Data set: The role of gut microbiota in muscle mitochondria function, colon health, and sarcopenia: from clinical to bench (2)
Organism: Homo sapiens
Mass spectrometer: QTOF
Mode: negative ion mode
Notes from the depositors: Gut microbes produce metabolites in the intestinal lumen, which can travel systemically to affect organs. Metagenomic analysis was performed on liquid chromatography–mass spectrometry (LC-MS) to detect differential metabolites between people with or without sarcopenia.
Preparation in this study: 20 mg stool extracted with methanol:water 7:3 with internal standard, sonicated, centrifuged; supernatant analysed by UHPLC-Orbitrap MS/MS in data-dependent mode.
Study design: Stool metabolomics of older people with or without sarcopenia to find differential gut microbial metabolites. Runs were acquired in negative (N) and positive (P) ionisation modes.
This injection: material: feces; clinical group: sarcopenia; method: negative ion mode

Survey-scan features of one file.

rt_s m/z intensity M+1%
68 87.010 4.9e2 -
68 424.137 4.8e2 -
68 113.025 4.6e2 -
69 169.018 9.2e2 -
69 200.056 7.1e2 -
69 374.154 6.0e2 -
69 289.068 5.9e2 -
69 110.025 4.6e2 -
69 258.991 4.1e2 -
69 357.054 3.9e2 -
69 287.077 3.9e2 -
69 367.926 1.2e3 -
69 369.924 7.6e2 -
69 405.900 7.0e2 -
70 415.027 5.6e2 -
70 178.036 4.4e2 -
70 161.045 8.8e2 -
70 291.989 4.9e2 -
71 173.082 7.5e2 -
71 983.988 2.9e2 -
71 127.871 1.3e3 -
71 259.130 4.6e2 -
71 186.856 2.9e2 -
71 216.909 2.6e2 -
72 245.013 1.5e3 -
72 186.077 6.6e2 -
72 174.077 5.6e2 -
72 220.991 4.9e2 -
72 288.076 3.9e2 -
72 123.902 3.5e2 -
72 333.086 3.1e2 -
72 201.889 3.0e2 -
72 170.884 2.7e2 -
72 184.062 5.1e2 -
72 175.025 4.7e2 -
72 215.063 4.0e2 -
72 203.055 3.3e2 -
73 173.046 3.8e2 -
74 147.067 7.8e2 -
74 296.008 7.4e2 -
74 219.012 4.7e2 -
74 256.959 4.7e2 -
74 193.816 4.1e2 -
74 194.967 3.4e2 -
74 151.887 3.0e2 -
75 277.860 1.3e3 -
75 285.880 9.3e2 -
75 240.994 8.4e2 -
75 265.078 7.3e2 -
75 281.856 5.9e2 -
75 291.986 5.7e2 -
75 271.924 5.5e2 -
75 261.053 4.9e2 -
75 360.071 4.6e2 -
75 236.968 3.5e2 -
75 251.987 3.4e2 -
75 243.914 2.8e2 -
75 99.009 1.4e3 -
75 279.857 1.2e3 -
75 243.882 9.5e2 -
75 221.987 7.7e2 -
75 206.021 6.4e2 -
75 120.038 6.0e2 -
75 210.940 5.3e2 -
75 249.902 4.0e2 -
75 119.035 3.9e2 -
75 175.972 3.7e2 -
76 94.030 5.6e2 -
76 238.072 4.4e2 -
76 176.035 4.6e2 -
77 263.043 1.4e3 -
77 254.070 1.3e3 -
77 391.938 4.7e2 -
78 387.908 9.4e2 -
78 303.050 8.8e2 -
78 353.929 7.9e2 -
78 389.905 7.8e2 -
78 330.069 6.7e2 -
78 290.062 4.3e2 -
78 265.041 4.2e2 -
78 365.041 4.0e2 -
78 259.816 3.9e2 -
78 409.979 3.8e2 -
78 393.893 3.4e2 -
78 351.931 1.2e3 -
78 227.904 9.4e2 -
78 150.042 8.2e2 -
78 287.081 4.5e2 -
78 184.062 3.8e2 -
78 393.935 3.7e2 -
78 165.042 3.6e2 -
78 391.903 3.1e2 -
79 229.902 5.9e2 -
79 283.069 4.6e2 -
79 145.041 3.4e2 -
79 59.015 4.0e2 -
79 981.016 3.8e2 -
79 318.061 3.8e2 -
79 345.079 3.7e2 -
81 121.029 3.9e2 -
81 275.022 3.4e2 -
81 186.883 2.6e2 -
81 124.891 3.8e2 -
82 179.841 8.3e2 -
82 156.067 7.2e2 -
82 121.923 3.7e2 -
82 323.054 2.8e2 -
83 97.960 4.6e2 -
83 139.873 2.6e2 -
83 197.045 2.6e2 -
84 185.875 3.7e2 -
84 239.066 2.9e2 -
84 384.934 3.7e2 -
85 201.889 9.5e2 -
85 133.015 3.2e2 -
85 215.140 4.7e2 -
85 167.882 4.1e2 -
86 145.862 4.5e2 -
86 325.108 2.7e2 -
86 135.031 1.2e3 -
87 115.041 8.7e2 -
87 287.055 6.0e2 -
87 375.943 3.6e2 -
87 114.055 2.6e2 -
87 170.884 6.1e2 -
87 245.895 4.5e2 -
87 371.028 3.0e2 -
88 157.863 2.7e2 -
89 129.056 4.7e2 -
89 186.883 3.3e2 -
89 203.886 6.2e2 -
89 167.909 3.5e2 -
90 255.135 6.0e2 -
90 468.150 5.0e2 -
90 181.839 4.0e2 -
90 495.168 7.3e2 -
90 302.066 5.6e2 -
90 150.042 4.6e2 -
90 151.887 3.8e2 -
91 186.856 4.6e2 -
91 119.947 3.1e2 -
92 241.928 6.8e2 -
92 281.248 2.7e2 -
92 331.960 5.8e2 -
92 138.056 4.2e2 -
93 239.931 1.4e3 -
93 194.928 1.1e3 -
93 271.939 7.5e2 -
93 307.916 6.9e2 -
93 277.904 6.5e2 -
93 299.951 4.4e2 -
93 182.046 9.6e2 -
93 182.897 5.1e2 -
93 195.933 4.6e2 -
93 295.982 4.1e2 -
93 193.816 3.9e2 -
93 197.922 3.9e2 -
94 200.863 1.1e3 -
94 275.907 8.1e2 -
94 255.858 6.0e2 -
94 219.880 4.9e2 -
94 216.887 3.4e2 -
94 263.976 6.0e2 -
94 277.085 5.0e2 -
94 309.912 4.4e2 -
94 293.054 3.6e2 -
94 254.858 3.2e2 -
95 156.067 8.6e2 -
95 202.861 7.9e2 -
95 257.078 6.2e2 -
95 151.026 5.8e2 -
95 197.765 3.2e2 -
95 241.900 2.9e2 -
95 267.938 2.8e2 -
96 59.015 4.2e2 -
96 245.867 3.0e2 -
96 130.943 5.0e2 -
96 210.900 4.6e2 -
96 254.949 3.6e2 -
96 207.967 2.9e2 -
96 119.037 2.7e2 -
97 151.887 3.4e2 -
97 269.914 7.3e2 -
97 198.907 3.7e2 -
98 146.939 3.4e2 -
99 119.947 3.4e2 -
99 335.064 3.4e2 -
99 225.929 1.1e3 -
99 201.025 4.0e2 -
99 121.923 3.5e2 -
99 227.931 3.0e2 -
100 184.885 4.6e2 -
100 245.895 4.1e2 -
100 122.894 1.2e3 -
100 178.834 9.4e2 -
101 133.015 2.6e2 -
102 193.816 3.3e2 -
102 134.047 7.9e2 -
102 302.066 7.6e2 -
102 224.826 6.6e2 -
